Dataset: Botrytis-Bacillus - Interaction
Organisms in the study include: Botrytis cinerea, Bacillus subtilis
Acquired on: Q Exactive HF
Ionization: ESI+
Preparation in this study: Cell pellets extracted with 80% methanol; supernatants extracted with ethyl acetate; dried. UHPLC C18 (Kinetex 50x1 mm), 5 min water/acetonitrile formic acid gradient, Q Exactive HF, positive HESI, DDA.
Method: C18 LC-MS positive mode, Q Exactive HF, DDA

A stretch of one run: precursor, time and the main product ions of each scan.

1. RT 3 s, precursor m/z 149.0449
abundant, > 20 %	73.0472; 75.0267; 91.0578; 93.0374; 115.9700; 121.0289; 138.9857; 149.0445
less abundant, 5–20 %	79.9495; 104.9094; 116.9665; 121.0378

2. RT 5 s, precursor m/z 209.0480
abundant, > 20 %	185.9272; 203.9382
less abundant, 5–20 %	209.0468

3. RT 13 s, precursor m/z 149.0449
abundant, > 20 %	73.0474; 75.0268; 91.0579; 93.0373; 115.9703; 121.0285; 149.0447
less abundant, 5–20 %	65.0390; 79.9494; 116.9665; 121.0394; 138.9862

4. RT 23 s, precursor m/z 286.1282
abundant, > 20 %	110.0603; 286.1320
less abundant, 5–20 %	71.0496; 97.0288; 124.0394; 124.0761; 127.0388; 158.0610; 254.1021; 268.1183
low abundance, ≤ 5 %	69.0341; 99.0444; 160.0759; 220.8621; 224.0905

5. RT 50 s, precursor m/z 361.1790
abundant, > 20 %	74.0971; 270.0790
less abundant, 5–20 %	57.0706; 163.0422; 174.0548; 178.0860; 206.0812; 333.0520
low abundance, ≤ 5 %	53.0093; 124.0369; 252.8141; 328.3959

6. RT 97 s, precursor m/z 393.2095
abundant, > 20 %	393.2089
less abundant, 5–20 %	74.0242; 86.0970; 164.8341; 166.0531; 224.1984; 224.2199
low abundance, ≤ 5 %	56.9142; 97.0653; 126.0616

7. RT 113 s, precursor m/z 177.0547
abundant, > 20 %	121.0646; 149.0596; 177.0534
less abundant, 5–20 %	59.0497; 79.0547; 91.0545; 93.0701; 103.0545; 105.0701; 107.0495; 117.0701; 121.0287; 131.0490; 131.0852; 135.0437; 149.0957; 159.0433; 159.1156

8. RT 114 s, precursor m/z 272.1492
abundant, > 20 %	226.1235; 254.1166
less abundant, 5–20 %	68.8824; 75.9594; 133.0916; 144.1255; 224.2173; 254.0805

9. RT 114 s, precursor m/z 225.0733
abundant, > 20 %	169.0642; 172.0063; 225.0728
less abundant, 5–20 %	70.0657; 85.0287; 105.0698; 123.1166; 133.0648; 137.0596; 141.0694; 151.0754; 161.0960; 179.0695; 179.0878; 183.0229; 197.0594; 207.0649; 207.0853

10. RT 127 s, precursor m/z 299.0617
abundant, > 20 %	223.0865; 267.1126
less abundant, 5–20 %	116.0707; 185.0713; 211.0863; 249.1025; 299.0613
low abundance, ≤ 5 %	70.0655; 86.0968; 121.0646; 169.0759; 197.0704; 207.0917; 213.0662; 283.0305; 285.0287

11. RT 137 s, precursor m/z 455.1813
abundant, > 20 %	261.1016; 279.1125; 423.1547; 455.1820
less abundant, 5–20 %	75.9431; 97.0289; 148.9979; 195.0558; 224.2206; 233.1078; 296.8539

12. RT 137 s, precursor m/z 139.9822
abundant, > 20 %	116.9660; 139.9820
less abundant, 5–20 %	74.0969; 80.9455; 98.9557
low abundance, ≤ 5 %	94.0654; 112.0761
